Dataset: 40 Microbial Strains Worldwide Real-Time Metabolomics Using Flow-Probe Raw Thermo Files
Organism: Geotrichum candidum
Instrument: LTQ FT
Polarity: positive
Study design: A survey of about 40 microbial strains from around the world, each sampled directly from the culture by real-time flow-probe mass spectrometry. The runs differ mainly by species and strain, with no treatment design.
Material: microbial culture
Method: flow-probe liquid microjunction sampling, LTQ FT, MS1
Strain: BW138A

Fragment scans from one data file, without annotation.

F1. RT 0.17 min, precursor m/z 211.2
```
210.9|5
196.2|4
195.0|28
194.0|19
192.9|100
192.0|12
184.0|4
183.0|16
182.1|9
170.8|51
169.0|9
168.0|25
167.0|16
166.0|85
164.8|9
153.8|5
152.0|9
150.9|6
150.0|9
146.9|13
145.9|37
117.9|20
82.8|15
62.6|89
```

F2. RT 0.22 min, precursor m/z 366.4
```
347.0|25
306.0|4
305.0|36
204.0|7
203.0|100
184.9|5
```

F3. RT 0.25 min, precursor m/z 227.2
```
211.0|17
210.0|26
209.0|100
186.9|6
184.0|4
182.0|8
180.9|44
168.9|13
166.9|5
158.8|54
```

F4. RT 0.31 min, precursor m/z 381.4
```
364.1|51
362.9|100
362.0|50
354.1|11
346.1|8
344.9|56
343.9|19
342.9|14
341.9|7
340.7|27
339.1|6
338.1|21
337.0|23
336.1|16
335.0|7
334.0|5
323.9|41
322.8|90
322.0|36
320.9|55
320.0|12
312.9|20
309.0|8
307.0|7
289.0|41
266.0|27
264.9|35
264.0|22
262.9|14
254.8|55
244.9|7
232.0|10
211.0|30
199.9|6
198.9|29
134.8|5
```

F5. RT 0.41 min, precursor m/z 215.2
```
197.9|8
196.9|13
172.9|7
171.9|100
154.9|24
124.8|6
112.8|7
96.7|5
82.7|5
```

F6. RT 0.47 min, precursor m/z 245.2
```
228.1|5
226.9|20
225.9|27
186.8|100
184.9|9
```

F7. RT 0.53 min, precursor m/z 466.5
```
449.2|34
448.2|12
447.2|18
431.0|4
429.9|4
408.8|10
407.3|29
406.2|100
350.9|6
349.9|8
347.9|4
257.1|5
```

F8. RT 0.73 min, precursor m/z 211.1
```
195.0|14
194.0|11
192.9|59
191.9|15
183.0|14
181.9|5
170.9|14
169.0|5
167.0|4
166.0|18
146.9|10
145.9|17
82.7|22
62.6|100
```

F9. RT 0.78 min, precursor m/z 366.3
```
348.0|13
347.1|81
335.0|5
306.0|12
305.0|100
203.9|7
202.9|98
184.9|9
```

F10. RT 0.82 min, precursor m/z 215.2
```
199.1|4
198.0|8
196.9|17
195.9|5
173.0|7
171.9|100
154.9|25
124.9|4
112.9|7
98.8|9
96.7|16
82.8|5
```

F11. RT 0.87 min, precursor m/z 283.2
```
268.1|8
267.0|48
265.9|39
264.9|100
263.9|92
246.8|47
244.7|45
240.0|7
239.0|6
237.1|5
224.9|16
223.0|13
220.0|9
219.1|5
214.8|6
166.9|11
164.9|11
163.1|5
135.0|9
121.0|4
118.8|7
97.0|7
95.0|7
```
